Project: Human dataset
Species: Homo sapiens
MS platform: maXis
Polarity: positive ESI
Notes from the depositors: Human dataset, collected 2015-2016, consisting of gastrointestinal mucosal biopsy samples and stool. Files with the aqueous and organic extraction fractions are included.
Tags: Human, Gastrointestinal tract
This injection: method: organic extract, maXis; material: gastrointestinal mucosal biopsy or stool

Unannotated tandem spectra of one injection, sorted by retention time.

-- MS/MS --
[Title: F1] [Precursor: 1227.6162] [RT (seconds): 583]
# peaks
126.0406 / 92
138.0393 / 92
184.0523 / 75
186.0551 / 206
204.0635 / 677
205.0680 / 143
264.2370 / 609
264.2704 / 75
265.2411 / 96
282.2405 / 180
366.0975 / 70
502.4350 / 155
503.4386 / 92
504.4558 / 91
520.4487 / 999
521.4510 / 316
522.4525 / 125
538.4634 / 94
683.4750 / 88
844.5093 / 135
845.5145 / 87
1006.5539 / 121

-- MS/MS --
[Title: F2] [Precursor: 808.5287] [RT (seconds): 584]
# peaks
124.9906 / 36
146.9723 / 525
147.9764 / 26
171.2180 / 21
184.0609 / 999
185.0631 / 23
207.9833 / 34
467.2249 / 33
469.2352 / 24
506.3217 / 46
603.4955 / 193
604.4943 / 88
623.4474 / 33
625.4727 / 349
626.4793 / 137
627.4843 / 37
628.4194 / 24
747.4830 / 25
749.4596 / 209
750.4625 / 154
751.4653 / 55
808.5277 / 349

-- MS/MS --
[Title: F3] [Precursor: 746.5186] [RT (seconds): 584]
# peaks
109.0950 / 43
111.1105 / 40
123.1098 / 41
127.1372 / 37
135.1080 / 28
149.1231 / 44
184.0614 / 448
185.0620 / 43
247.2312 / 29
265.2368 / 83
267.2492 / 76
308.2784 / 68
310.2918 / 38
339.2672 / 60
341.2828 / 41
342.2849 / 31
603.4959 / 77
604.4998 / 69
605.5097 / 999
606.5134 / 381
607.5106 / 97
746.5178 / 30

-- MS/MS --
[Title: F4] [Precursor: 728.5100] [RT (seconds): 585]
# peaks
104.1000 / 102
109.0942 / 128
111.1096 / 98
135.1079 / 87
140.1109 / 77
154.9993 / 92
161.1237 / 91
184.0619 / 121
265.2364 / 80
292.2780 / 119
306.2573 / 93
308.2699 / 87
337.2512 / 710
338.2534 / 93
339.2671 / 999
340.2679 / 382
390.2529 / 154
391.2564 / 86
392.2641 / 142
587.4965 / 219
588.5084 / 78
589.5154 / 121

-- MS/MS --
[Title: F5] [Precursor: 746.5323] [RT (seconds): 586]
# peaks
95.0811 / 69
109.0972 / 38
111.1151 / 43
123.1107 / 56
135.1105 / 53
151.1404 / 35
165.1577 / 49
184.0652 / 469
185.0638 / 36
248.2318 / 48
265.2429 / 67
308.2786 / 92
310.2983 / 39
339.2709 / 46
341.2849 / 118
603.5021 / 127
604.5063 / 47
605.5200 / 999
606.5235 / 506
607.5292 / 96
608.5243 / 49
744.5541 / 37

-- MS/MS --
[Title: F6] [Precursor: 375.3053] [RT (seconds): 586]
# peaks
95.0844 / 130
113.9624 / 98
139.1082 / 84
144.9974 / 107
155.9782 / 100
161.9780 / 87
165.9972 / 102
184.9700 / 91
203.1322 / 77
210.0229 / 121
223.0315 / 77
229.0442 / 110
240.2638 / 103
287.0533 / 91
295.1792 / 94
305.1070 / 85
308.3131 / 141
309.9102 / 139
316.0924 / 142
317.0827 / 98
337.1810 / 84
375.3029 / 999

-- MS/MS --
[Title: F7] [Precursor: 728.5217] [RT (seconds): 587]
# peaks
95.0799 / 109
121.0953 / 89
123.1153 / 148
151.1016 / 112
184.0621 / 94
265.2366 / 100
294.3013 / 116
295.2998 / 83
305.2733 / 195
307.2795 / 115
337.2587 / 591
338.2590 / 150
339.2729 / 999
340.2754 / 282
367.2948 / 98
375.3076 / 83
390.2580 / 113
392.2744 / 123
504.3238 / 92
587.5152 / 134
589.5291 / 226
590.5317 / 135

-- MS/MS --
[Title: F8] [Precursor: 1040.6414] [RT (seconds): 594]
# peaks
184.0668 / 58
247.2357 / 52
252.2608 / 121
253.2612 / 67
264.2602 / 707
265.2637 / 172
272.2502 / 63
282.2709 / 124
283.2692 / 57
502.3066 / 62
506.4781 / 136
507.4790 / 66
518.4766 / 595
519.4804 / 334
520.4921 / 107
536.4868 / 999
536.5874 / 79
537.4906 / 507
538.4948 / 111
699.5453 / 69
860.5807 / 82
1022.6431 / 113

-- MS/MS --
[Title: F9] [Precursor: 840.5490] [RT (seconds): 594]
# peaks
105.0674 / 102
109.1030 / 84
168.0581 / 87
184.0687 / 999
184.0914 / 103
185.0690 / 169
256.0801 / 118
278.2831 / 87
341.2931 / 123
354.2982 / 103
389.2946 / 121
405.1658 / 97
464.9311 / 81
465.2355 / 95
578.5127 / 178
606.5309 / 112
651.5184 / 83
653.5257 / 104
655.5471 / 612
655.6667 / 115
656.5539 / 431
762.4069 / 91

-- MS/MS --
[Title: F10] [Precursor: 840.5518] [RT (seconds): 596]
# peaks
95.0842 / 117
97.0994 / 109
104.1104 / 134
121.0950 / 199
133.0963 / 108
184.0688 / 999
185.0703 / 111
209.1099 / 104
305.9737 / 129
538.2413 / 103
577.5056 / 155
583.4617 / 116
653.4713 / 114
653.5294 / 191
654.5349 / 135
655.5467 / 661
655.6734 / 127
656.5557 / 390
657.5528 / 148
658.5688 / 147
836.6127 / 130
838.5347 / 114

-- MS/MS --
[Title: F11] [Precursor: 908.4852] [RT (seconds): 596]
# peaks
102.0895 / 82
124.9954 / 83
138.1051 / 90
184.0758 / 142
188.8988 / 74
203.8799 / 69
242.9049 / 89
246.8982 / 74
283.0111 / 90
289.9722 / 74
302.9964 / 80
305.9733 / 999
306.9710 / 113
307.9766 / 90
324.9789 / 121
401.0712 / 85
502.3102 / 98
506.3456 / 69
524.1449 / 76
740.5653 / 80
905.4496 / 86
908.4843 / 203

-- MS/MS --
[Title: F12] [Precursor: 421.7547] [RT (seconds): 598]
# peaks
124.9969 / 718
150.9807 / 386
151.0005 / 416
153.0181 / 486
154.9997 / 342
163.0128 / 305
167.0354 / 355
170.9933 / 999
174.9854 / 466
176.9845 / 392
181.0194 / 614
181.0475 / 553
184.0684 / 600
184.9829 / 432
185.0085 / 627
187.0306 / 382
189.0006 / 513
190.9993 / 355
193.0441 / 439
201.0577 / 359
267.0859 / 322
337.1568 / 637

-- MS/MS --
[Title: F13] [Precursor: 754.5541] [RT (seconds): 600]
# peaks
121.0984 / 92
133.0992 / 63
135.1164 / 97
184.0681 / 713
203.1746 / 57
279.2603 / 89
290.2457 / 66
294.3102 / 83
307.2937 / 122
308.2983 / 59
361.2653 / 136
362.2631 / 58
363.2807 / 999
364.2810 / 205
365.2925 / 72
366.3014 / 59
391.3153 / 67
392.2809 / 244
393.2892 / 96
504.3313 / 73
611.5305 / 57
614.5406 / 68

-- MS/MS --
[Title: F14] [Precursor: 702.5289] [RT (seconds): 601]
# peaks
97.0666 / 37
99.0799 / 39
109.1471 / 39
124.9959 / 52
135.1159 / 62
179.1730 / 74
184.0684 / 999
185.0723 / 61
266.2997 / 37
279.2636 / 55
308.2878 / 41
311.2539 / 65
313.2651 / 165
337.1926 / 51
339.2818 / 232
340.2892 / 108
364.2520 / 65
390.2665 / 50
438.2834 / 47
561.5137 / 60
563.5283 / 87
659.2617 / 93

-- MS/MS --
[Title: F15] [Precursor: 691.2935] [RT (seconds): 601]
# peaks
95.0847 / 40
184.9798 / 49
203.0831 / 35
229.1458 / 47
243.2179 / 39
251.1934 / 41
267.1567 / 34
285.9061 / 33
301.1412 / 34
311.2873 / 39
313.2614 / 57
327.2943 / 38
328.1363 / 39
331.2041 / 36
370.1854 / 41
433.3597 / 35
553.3287 / 34
648.1467 / 39
649.9901 / 40
689.3233 / 58
689.4568 / 51
691.2936 / 999

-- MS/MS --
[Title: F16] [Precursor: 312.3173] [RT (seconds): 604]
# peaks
45.0023 / 68
98.1145 / 43
101.9453 / 44
102.0868 / 49
111.0742 / 48
116.1053 / 73
128.1011 / 44
130.1196 / 106
137.8667 / 46
142.1196 / 81
149.0236 / 41
151.0658 / 49
163.0305 / 44
192.8778 / 46
194.9038 / 44
210.8752 / 66
213.1211 / 41
229.9465 / 47
267.9170 / 47
280.0806 / 43
305.8223 / 57
312.3163 / 999

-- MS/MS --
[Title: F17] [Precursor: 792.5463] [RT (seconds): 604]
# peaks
109.0993 / 49
124.9984 / 32
135.1133 / 27
184.0684 / 999
185.0728 / 226
186.0718 / 113
247.2341 / 29
265.2432 / 50
267.2591 / 38
339.2783 / 56
342.2969 / 33
352.2741 / 44
353.2772 / 28
354.2878 / 25
604.5159 / 36
605.5333 / 663
606.5364 / 297
607.5413 / 74
608.5443 / 21
655.5447 / 27
788.5844 / 24
789.5828 / 48

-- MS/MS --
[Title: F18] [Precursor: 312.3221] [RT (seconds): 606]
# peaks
48.0174 / 125
102.0892 / 94
109.0653 / 91
114.0889 / 97
116.1112 / 133
130.1243 / 104
133.9776 / 106
139.0708 / 91
148.0825 / 104
164.8729 / 110
166.9904 / 96
173.1311 / 94
185.0928 / 102
189.9515 / 149
195.1841 / 96
196.2018 / 93
229.1785 / 115
231.0632 / 91
255.8615 / 104
286.3061 / 93
310.3481 / 97
312.3219 / 999

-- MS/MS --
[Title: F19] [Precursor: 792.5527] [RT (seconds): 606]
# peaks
95.0860 / 24
121.0976 / 32
124.9984 / 52
135.1159 / 30
146.9823 / 25
184.0711 / 999
185.0745 / 183
186.0763 / 63
187.0757 / 28
265.2484 / 23
267.2620 / 34
339.2864 / 23
341.2981 / 53
342.3047 / 22
352.2797 / 75
605.5422 / 677
605.6111 / 25
606.5451 / 376
607.5468 / 87
655.5589 / 46
788.5923 / 40
789.5945 / 40

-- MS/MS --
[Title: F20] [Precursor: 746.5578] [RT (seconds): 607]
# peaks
95.0844 / 42
97.0995 / 29
109.1003 / 43
121.0979 / 32
123.1155 / 23
135.1135 / 38
149.1310 / 24
184.0703 / 443
185.0740 / 26
247.2382 / 28
265.2475 / 150
266.2526 / 23
267.2638 / 50
308.2898 / 83
310.3019 / 26
339.2834 / 70
341.2956 / 35
603.5260 / 52
605.5398 / 999
605.6594 / 25
606.5439 / 476
607.5459 / 93

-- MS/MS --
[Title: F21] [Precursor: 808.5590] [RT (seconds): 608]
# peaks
111.1137 / 26
124.9974 / 21
146.9777 / 999
164.9871 / 26
184.0680 / 697
207.9932 / 34
265.2439 / 30
465.2212 / 75
467.2432 / 20
506.3402 / 24
603.5161 / 236
604.5217 / 117
605.5258 / 51
625.4980 / 777
626.5007 / 245
627.5033 / 81
747.4653 / 21
749.4874 / 562
750.4901 / 283
751.4899 / 65
806.5345 / 28
808.5592 / 777

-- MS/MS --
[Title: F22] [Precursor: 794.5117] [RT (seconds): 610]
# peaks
95.0827 / 42
124.9949 / 47
146.9784 / 155
184.0688 / 999
185.0706 / 63
186.0735 / 38
441.2295 / 51
605.5366 / 154
606.5385 / 199
607.5433 / 76
611.4490 / 918
611.5210 / 62
612.4523 / 290
613.4543 / 128
614.4564 / 50
655.5452 / 59
656.5475 / 49
735.4388 / 600
736.4406 / 227
737.4550 / 101
792.5676 / 55
794.5115 / 239

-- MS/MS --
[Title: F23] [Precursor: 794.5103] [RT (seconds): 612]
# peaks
146.9785 / 70
184.0683 / 999
185.0723 / 114
186.0746 / 37
267.2600 / 41
317.1990 / 34
339.2804 / 44
342.2984 / 36
352.2706 / 44
369.3237 / 27
604.5397 / 32
605.5352 / 188
606.5391 / 245
607.5423 / 133
611.4484 / 462
612.4506 / 216
613.4568 / 77
655.5522 / 66
735.4365 / 353
736.4397 / 179
737.4561 / 39
794.5131 / 132

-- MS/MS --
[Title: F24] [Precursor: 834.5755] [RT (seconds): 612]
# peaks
138.0514 / 105
146.9787 / 813
147.9792 / 120
184.0698 / 999
291.2678 / 104
367.2617 / 92
401.2623 / 97
502.3191 / 105
577.5231 / 160
629.5322 / 126
630.5420 / 111
649.4976 / 213
650.5048 / 112
651.5105 / 637
652.5171 / 152
773.4941 / 121
775.5073 / 306
776.5083 / 172
831.3893 / 89
832.4070 / 126
832.5664 / 146
834.5750 / 735

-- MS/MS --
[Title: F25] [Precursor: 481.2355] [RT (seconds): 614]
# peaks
109.1005 / 76
165.0856 / 74
181.0512 / 72
181.1582 / 79
186.1117 / 72
190.0042 / 80
203.1796 / 74
229.0768 / 67
254.9185 / 70
270.9488 / 80
275.0831 / 110
285.1371 / 67
314.0959 / 67
322.9684 / 86
339.2803 / 72
349.7693 / 72
356.0127 / 75
425.1774 / 118
443.2783 / 68
476.1140 / 70
479.2634 / 75
481.2374 / 999

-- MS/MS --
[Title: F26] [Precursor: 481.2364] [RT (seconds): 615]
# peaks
93.0662 / 63
102.0842 / 64
137.9956 / 83
149.1254 / 78
181.0273 / 63
184.0698 / 101
201.0519 / 61
212.9246 / 90
275.0832 / 119
309.1197 / 66
321.2563 / 76
336.9596 / 62
347.1241 / 65
357.9134 / 70
359.2330 / 64
360.1997 / 67
385.3923 / 87
404.1989 / 65
425.1772 / 170
426.1712 / 82
479.2577 / 77
481.2368 / 999

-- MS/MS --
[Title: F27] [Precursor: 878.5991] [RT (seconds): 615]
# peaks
135.1146 / 76
184.0700 / 229
185.0681 / 61
247.2351 / 64
252.2611 / 123
253.2616 / 63
253.2837 / 59
264.2615 / 999
265.2663 / 184
272.2568 / 90
282.2756 / 111
305.9740 / 73
506.4820 / 103
507.4780 / 115
518.4820 / 328
519.4803 / 158
520.4937 / 162
536.4897 / 381
537.4914 / 190
538.5028 / 68
660.8610 / 60
698.5379 / 103

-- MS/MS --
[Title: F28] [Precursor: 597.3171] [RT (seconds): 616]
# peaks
111.0389 / 133
149.1303 / 162
155.1071 / 192
183.0925 / 133
194.0895 / 170
201.1169 / 133
228.1513 / 138
231.0035 / 150
240.9667 / 177
261.1353 / 133
271.1978 / 141
282.0477 / 141
301.1348 / 250
326.1881 / 155
331.2046 / 247
339.1231 / 138
427.2743 / 145
446.2411 / 133
459.2764 / 133
502.3020 / 242
547.0120 / 177
597.3199 / 999

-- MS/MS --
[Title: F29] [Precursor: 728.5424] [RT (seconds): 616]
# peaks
121.1010 / 162
169.1176 / 122
175.1469 / 127
184.0688 / 314
245.2224 / 122
266.2483 / 155
279.3142 / 134
292.2921 / 294
307.2898 / 171
308.2914 / 173
337.2674 / 470
338.2670 / 248
339.2826 / 999
339.3489 / 124
340.2850 / 273
390.2676 / 185
392.3018 / 121
587.5242 / 273
588.5359 / 151
589.4583 / 163
589.5450 / 420
590.5553 / 168

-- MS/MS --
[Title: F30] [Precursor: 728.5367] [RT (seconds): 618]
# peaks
121.0973 / 159
135.1140 / 141
184.0688 / 208
211.8717 / 116
287.2652 / 112
292.2585 / 115
305.2781 / 114
307.2879 / 203
308.2854 / 229
337.2638 / 999
338.2677 / 351
339.2789 / 641
340.2806 / 307
341.2852 / 112
390.2621 / 178
392.2773 / 119
552.5457 / 103
587.5251 / 164
588.5224 / 116
589.5322 / 169
590.5377 / 121
682.4620 / 127

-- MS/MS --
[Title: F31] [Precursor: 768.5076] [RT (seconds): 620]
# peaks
120.9597 / 137
146.9730 / 79
163.9997 / 267
184.0629 / 999
194.9912 / 112
239.2182 / 63
265.1115 / 60
389.2753 / 49
444.6777 / 47
562.4905 / 78
583.4664 / 77
605.5150 / 66
627.4907 / 128
629.5140 / 208
630.5193 / 70
631.5316 / 115
707.4599 / 53
708.4679 / 87
725.4703 / 88
766.5274 / 81
768.5051 / 56
768.5176 / 65

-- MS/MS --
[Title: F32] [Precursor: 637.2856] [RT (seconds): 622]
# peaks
165.0164 / 678
202.9401 / 68
239.0628 / 92
240.0603 / 89
241.0425 / 193
241.0900 / 71
282.2599 / 67
297.0967 / 214
298.1036 / 86
353.1553 / 999
354.1583 / 259
355.1563 / 77
393.0531 / 96
475.6888 / 68
478.3022 / 87
486.2161 / 92
525.1681 / 190
526.1698 / 134
581.2281 / 486
582.2393 / 220
583.2332 / 87
637.2840 / 480

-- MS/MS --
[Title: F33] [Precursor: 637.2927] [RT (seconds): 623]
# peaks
105.0665 / 120
141.0639 / 120
165.0196 / 592
166.0257 / 111
173.0211 / 134
184.0574 / 127
195.0606 / 110
213.0291 / 113
241.0456 / 182
297.1004 / 177
308.2624 / 108
310.1603 / 115
323.1621 / 127
337.2443 / 108
353.1598 / 999
354.1622 / 329
525.1797 / 362
581.2355 / 562
581.2870 / 209
582.2355 / 156
634.4587 / 106
637.2965 / 615

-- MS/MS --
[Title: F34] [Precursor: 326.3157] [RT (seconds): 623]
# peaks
102.0847 / 74
115.9539 / 76
121.0581 / 74
130.1114 / 77
135.1127 / 78
145.0914 / 64
149.8781 / 81
155.1334 / 66
172.1597 / 82
199.9237 / 63
200.1767 / 87
215.8796 / 113
228.8932 / 76
234.8802 / 77
256.2422 / 722
257.2497 / 125
257.2793 / 98
261.8735 / 68
270.2544 / 63
302.6865 / 66
324.2945 / 68
326.3162 / 999

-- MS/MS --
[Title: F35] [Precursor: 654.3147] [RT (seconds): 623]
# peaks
52.9198 / 158
184.0576 / 390
241.0441 / 196
255.0643 / 152
269.9669 / 169
311.1141 / 322
327.1729 / 166
351.2076 / 158
353.0447 / 171
353.1627 / 580
354.1649 / 183
367.1726 / 468
368.1784 / 185
447.1332 / 225
525.1743 / 181
536.9965 / 145
581.2325 / 855
582.2269 / 339
597.2267 / 409
637.2923 / 999
638.2944 / 424
647.3641 / 162

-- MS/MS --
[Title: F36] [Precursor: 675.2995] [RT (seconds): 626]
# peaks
163.1143 / 26
167.2016 / 31
184.0704 / 73
279.2893 / 26
291.2643 / 32
292.3033 / 26
310.1478 / 25
348.1568 / 25
367.1915 / 82
368.1956 / 34
369.0458 / 26
377.1686 / 30
390.1798 / 24
407.1933 / 33
408.4164 / 30
442.2384 / 24
532.3993 / 27
536.5029 / 25
564.1813 / 25
630.5093 / 25
643.2719 / 54
675.3015 / 999

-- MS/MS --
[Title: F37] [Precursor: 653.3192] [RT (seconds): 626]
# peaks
133.0777 / 87
161.0281 / 92
200.9919 / 48
225.0609 / 72
228.9979 / 50
237.0569 / 108
248.1024 / 50
280.2202 / 50
281.1460 / 50
311.1288 / 73
342.7260 / 49
353.1744 / 97
355.1833 / 48
367.1948 / 118
368.1985 / 86
447.1613 / 104
525.2103 / 65
595.3511 / 55
597.2607 / 146
598.2706 / 99
637.3225 / 87
653.3194 / 999

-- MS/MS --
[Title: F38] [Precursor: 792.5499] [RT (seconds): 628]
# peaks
95.0847 / 24
109.0990 / 44
121.1003 / 26
123.1143 / 25
124.9968 / 31
135.1142 / 38
184.0697 / 472
185.0719 / 69
186.0740 / 72
247.2363 / 24
265.2464 / 70
266.2496 / 36
267.2625 / 52
339.2808 / 58
341.2982 / 61
342.3005 / 31
352.2794 / 55
353.2793 / 48
605.5367 / 999
606.5408 / 460
607.5416 / 104
608.5433 / 31

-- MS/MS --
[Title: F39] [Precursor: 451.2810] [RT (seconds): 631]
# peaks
48.0207 / 52
95.0869 / 51
131.0935 / 52
143.0908 / 57
158.0104 / 57
165.0025 / 54
184.0756 / 99
186.9493 / 49
197.9314 / 67
220.2453 / 51
229.0097 / 50
282.2809 / 52
287.1644 / 57
304.9095 / 50
326.0767 / 60
341.2422 / 57
351.1951 / 53
394.1756 / 68
423.1395 / 50
449.2983 / 66
449.3662 / 70
451.2811 / 999

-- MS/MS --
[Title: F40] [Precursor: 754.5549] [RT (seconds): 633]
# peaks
95.0845 / 83
146.9799 / 100
164.1492 / 98
184.0699 / 787
186.0747 / 84
189.0105 / 77
203.1793 / 112
290.2468 / 76
294.3069 / 141
307.2868 / 133
312.3147 / 73
339.2821 / 104
361.2638 / 371
362.2659 / 136
363.2796 / 999
364.2835 / 336
365.2973 / 159
366.2893 / 77
392.2820 / 223
393.2873 / 72
466.3099 / 74
613.5444 / 106

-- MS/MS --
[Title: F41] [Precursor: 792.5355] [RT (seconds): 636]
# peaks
97.0988 / 26
109.0981 / 29
123.1121 / 22
135.1129 / 35
137.1272 / 31
155.0030 / 24
184.0670 / 582
185.0698 / 107
186.0710 / 42
247.2334 / 30
265.2417 / 82
266.2449 / 26
267.2593 / 39
339.2770 / 83
341.2898 / 63
352.2722 / 97
353.2733 / 24
605.5267 / 999
606.5306 / 584
607.5331 / 171
608.5342 / 40
788.5819 / 31

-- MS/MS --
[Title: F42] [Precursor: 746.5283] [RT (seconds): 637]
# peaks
95.0813 / 24
109.0952 / 41
123.1105 / 25
124.9924 / 26
135.1080 / 38
149.1233 / 23
184.0630 / 999
185.0659 / 59
247.2285 / 23
265.2374 / 82
267.2532 / 60
308.2764 / 68
310.2907 / 21
339.2694 / 48
341.2847 / 33
603.4999 / 22
605.5159 / 865
606.5190 / 497
607.5203 / 94
744.5448 / 30

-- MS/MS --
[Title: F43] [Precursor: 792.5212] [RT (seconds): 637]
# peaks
95.0817 / 27
109.0960 / 43
111.1111 / 26
121.0962 / 27
135.1090 / 29
137.1235 / 55
155.0035 / 32
184.0626 / 613
185.0658 / 77
186.0664 / 71
247.2256 / 43
265.2372 / 85
266.2398 / 29
267.2534 / 83
339.2683 / 60
341.2842 / 74
342.2887 / 28
352.2657 / 85
354.2778 / 27
605.5153 / 999
606.5181 / 646
607.5226 / 123

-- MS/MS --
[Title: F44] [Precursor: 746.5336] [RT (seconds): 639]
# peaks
109.0963 / 37
123.1101 / 25
184.0644 / 999
185.0676 / 58
265.2388 / 75
267.2541 / 35
308.2798 / 76
339.2723 / 46
341.2883 / 24
605.5194 / 965
606.5231 / 366
607.5256 / 81
744.5511 / 27

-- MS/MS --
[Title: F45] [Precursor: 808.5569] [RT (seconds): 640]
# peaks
124.9980 / 32
146.9779 / 210
184.0677 / 999
185.0721 / 36
207.9927 / 33
263.2307 / 23
603.5155 / 46
604.5234 / 39
605.5245 / 22
625.4986 / 146
626.4995 / 61
749.4873 / 104
750.4879 / 57
808.5585 / 130

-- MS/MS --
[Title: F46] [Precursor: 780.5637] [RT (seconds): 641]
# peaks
91.0554 / 47
131.0800 / 68
146.9764 / 172
147.1126 / 46
184.0680 / 999
185.0695 / 50
264.2584 / 57
289.2054 / 56
363.2759 / 57
387.2749 / 86
389.2914 / 328
390.2957 / 114
391.3043 / 67
392.2769 / 179
393.2859 / 105
577.4967 / 109
578.5031 / 66
597.4703 / 49
599.4807 / 131
639.5554 / 63
723.4717 / 110
724.4770 / 86

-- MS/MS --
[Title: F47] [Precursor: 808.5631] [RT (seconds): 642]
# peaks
124.9968 / 27
146.9785 / 203
184.0694 / 999
185.0724 / 37
603.5218 / 50
604.5222 / 27
625.5016 / 138
626.5077 / 44
627.5127 / 25
749.4908 / 95
750.4933 / 37
808.5620 / 149

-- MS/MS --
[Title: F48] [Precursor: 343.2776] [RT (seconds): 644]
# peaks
61.9138 / 83
98.9857 / 80
104.1043 / 101
121.0972 / 168
125.0006 / 187
134.0912 / 76
135.1151 / 95
147.1149 / 85
151.1443 / 92
184.0696 / 999
185.0758 / 160
191.8939 / 105
196.0187 / 92
198.0359 / 83
207.1742 / 82
248.1656 / 77
252.0764 / 112
256.2594 / 85
257.2564 / 90
264.2609 / 785
265.2626 / 139
301.1447 / 77

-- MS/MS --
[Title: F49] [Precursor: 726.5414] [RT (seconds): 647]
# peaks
135.1153 / 68
146.9786 / 256
184.0676 / 213
185.0684 / 52
206.0519 / 48
264.2589 / 40
280.2544 / 44
292.2928 / 58
337.2668 / 195
339.2793 / 227
340.2824 / 92
390.2675 / 75
393.2868 / 57
502.4845 / 45
520.4946 / 119
542.4764 / 847
543.4799 / 527
544.4803 / 76
666.4658 / 999
667.4687 / 362
668.4739 / 83
726.5373 / 188

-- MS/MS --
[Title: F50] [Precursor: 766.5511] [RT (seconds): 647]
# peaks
97.0968 / 118
120.9627 / 127
146.9769 / 779
164.0035 / 289
184.0700 / 999
185.0746 / 130
279.2583 / 311
280.2644 / 109
507.3855 / 168
521.2510 / 118
561.5084 / 238
578.5120 / 113
579.5272 / 126
625.5031 / 115
627.5163 / 209
666.4648 / 122
707.4839 / 511
708.4857 / 293
709.4946 / 357
710.5066 / 127
725.4892 / 188
766.5493 / 235

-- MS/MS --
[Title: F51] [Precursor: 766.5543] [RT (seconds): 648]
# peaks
146.9790 / 423
147.9854 / 86
164.0041 / 197
182.0127 / 97
184.0679 / 999
185.0725 / 95
441.2255 / 98
563.5292 / 142
564.5387 / 104
579.5124 / 82
605.5367 / 76
606.5525 / 75
627.5187 / 143
628.5209 / 77
666.4651 / 75
707.4781 / 352
708.4890 / 233
709.4951 / 271
710.5045 / 93
725.4971 / 146
725.5446 / 103
766.5589 / 238

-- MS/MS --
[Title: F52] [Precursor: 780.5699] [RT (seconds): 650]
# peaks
105.0701 / 46
109.0995 / 72
119.0830 / 62
124.9970 / 39
135.1147 / 45
146.9774 / 171
147.1146 / 45
184.0691 / 999
185.0710 / 45
294.3124 / 44
307.2919 / 40
387.2793 / 74
389.2953 / 383
390.3006 / 119
391.3050 / 41
392.2842 / 107
577.5068 / 70
578.4962 / 49
599.4874 / 78
721.4823 / 41
723.4734 / 82
724.4778 / 57

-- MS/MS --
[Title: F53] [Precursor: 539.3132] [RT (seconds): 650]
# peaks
107.1031 / 105
141.8161 / 97
183.9946 / 94
184.0672 / 170
206.1657 / 105
215.0793 / 134
263.1145 / 102
293.1512 / 126
308.1777 / 110
322.8508 / 103
339.2134 / 110
369.2352 / 193
372.0815 / 132
372.2387 / 105
387.7607 / 132
388.2501 / 99
396.9107 / 94
449.1516 / 114
464.8053 / 112
485.7916 / 110
497.7194 / 108
539.3124 / 999

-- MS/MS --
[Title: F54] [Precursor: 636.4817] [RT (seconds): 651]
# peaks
104.1059 / 220
151.1080 / 79
184.0694 / 999
186.0658 / 89
198.0390 / 84
207.0715 / 114
217.1599 / 85
233.0808 / 100
292.0903 / 77
341.2849 / 88
361.1623 / 73
363.8494 / 76
379.0540 / 81
449.1432 / 77
485.0558 / 75
581.2221 / 109
597.3187 / 125
618.4651 / 125
619.4717 / 76
626.9878 / 80
634.5261 / 106
636.4794 / 310

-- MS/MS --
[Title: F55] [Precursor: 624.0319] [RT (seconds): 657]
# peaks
393.9694 / 29
413.9746 / 29
455.9868 / 30
475.9913 / 34
477.9877 / 55
540.0055 / 112
541.0051 / 25
558.0162 / 45
622.0281 / 999
624.0318 / 21

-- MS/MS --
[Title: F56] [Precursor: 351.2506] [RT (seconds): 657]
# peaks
98.9871 / 100
104.1075 / 102
111.0810 / 86
124.9993 / 269
148.0889 / 104
149.0872 / 74
166.0637 / 104
184.0728 / 999
185.0815 / 176
185.1597 / 77
187.1476 / 77
222.2201 / 99
229.1262 / 80
230.1358 / 99
239.0193 / 78
257.0867 / 77
264.2675 / 867
265.2708 / 287
304.2708 / 92
305.2494 / 75
333.2005 / 84
349.1906 / 84

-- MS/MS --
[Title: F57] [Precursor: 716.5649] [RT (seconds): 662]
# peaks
125.0005 / 29
135.1187 / 23
184.0735 / 999
185.0770 / 27
211.2017 / 30
252.2693 / 114
253.2743 / 26
254.2477 / 25
264.2693 / 493
265.2723 / 87
266.2816 / 36
282.2785 / 75
283.2806 / 35
339.2898 / 58
506.4915 / 61
507.4937 / 31
518.4929 / 156
519.4962 / 76
520.5098 / 52
536.5024 / 73
537.5073 / 51
698.5547 / 57

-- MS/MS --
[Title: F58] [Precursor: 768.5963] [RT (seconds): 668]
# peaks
95.0857 / 70
111.1213 / 106
146.9845 / 601
147.9872 / 69
164.0091 / 116
184.0757 / 999
185.0795 / 66
239.2332 / 66
563.5461 / 316
564.5536 / 150
585.5278 / 138
586.5311 / 81
627.5390 / 141
629.5513 / 140
631.5725 / 307
707.5095 / 140
708.5076 / 69
709.5219 / 795
710.5233 / 384
711.5317 / 147
766.5797 / 76
768.5943 / 477

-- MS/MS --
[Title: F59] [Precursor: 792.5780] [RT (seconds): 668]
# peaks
95.0871 / 39
97.1030 / 28
109.1032 / 53
111.1186 / 35
121.1050 / 24
149.1345 / 29
151.1503 / 24
155.0108 / 27
184.0759 / 334
185.0796 / 26
265.2545 / 63
266.2618 / 31
267.2716 / 69
339.2933 / 74
341.3089 / 60
352.2900 / 97
353.2919 / 24
354.3060 / 27
421.2761 / 29
605.5587 / 999
606.5607 / 534
607.5633 / 131

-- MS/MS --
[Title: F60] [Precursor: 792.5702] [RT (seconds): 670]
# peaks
95.0871 / 39
109.1018 / 32
111.1178 / 25
121.1004 / 21
123.1168 / 27
135.1167 / 31
146.9833 / 32
184.0740 / 288
185.0772 / 29
247.2425 / 21
265.2540 / 94
267.2693 / 56
339.2892 / 79
340.2943 / 21
341.3066 / 95
352.2871 / 92
353.2895 / 29
354.3002 / 32
605.5533 / 999
606.5557 / 623
607.5585 / 143
608.5605 / 33

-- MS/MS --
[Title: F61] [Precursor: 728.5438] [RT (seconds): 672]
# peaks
91.0524 / 89
135.1132 / 198
146.9769 / 111
151.1447 / 94
184.0693 / 999
185.0685 / 80
219.1673 / 89
292.2930 / 129
308.2980 / 87
310.3140 / 82
337.2651 / 642
338.2683 / 111
339.2846 / 507
340.2858 / 123
341.2971 / 81
390.2731 / 138
523.5322 / 97
544.4910 / 120
589.5404 / 187
668.4841 / 169
669.4847 / 86
669.5242 / 95

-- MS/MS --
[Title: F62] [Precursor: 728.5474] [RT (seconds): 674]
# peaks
95.0843 / 24
135.1149 / 45
146.9788 / 27
149.1291 / 68
155.0083 / 31
184.0709 / 999
185.0762 / 38
185.1139 / 29
195.0864 / 28
263.0262 / 25
306.3055 / 24
337.2691 / 128
338.2669 / 41
339.2859 / 142
392.2862 / 34
542.4834 / 28
544.4935 / 45
587.5269 / 27
589.5450 / 28
600.4904 / 24
613.3695 / 24
668.4897 / 46

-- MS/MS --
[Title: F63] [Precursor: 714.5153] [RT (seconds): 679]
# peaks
97.0756 / 34
123.1214 / 39
135.1196 / 45
137.1369 / 35
138.0566 / 49
149.1345 / 42
163.1500 / 47
184.0758 / 999
185.0779 / 41
237.2274 / 93
263.2405 / 37
293.2854 / 33
306.2824 / 72
327.2945 / 41
339.2911 / 112
545.4659 / 30
573.4949 / 503
573.5847 / 34
574.4948 / 209
575.5014 / 98
576.5146 / 41
711.4529 / 34
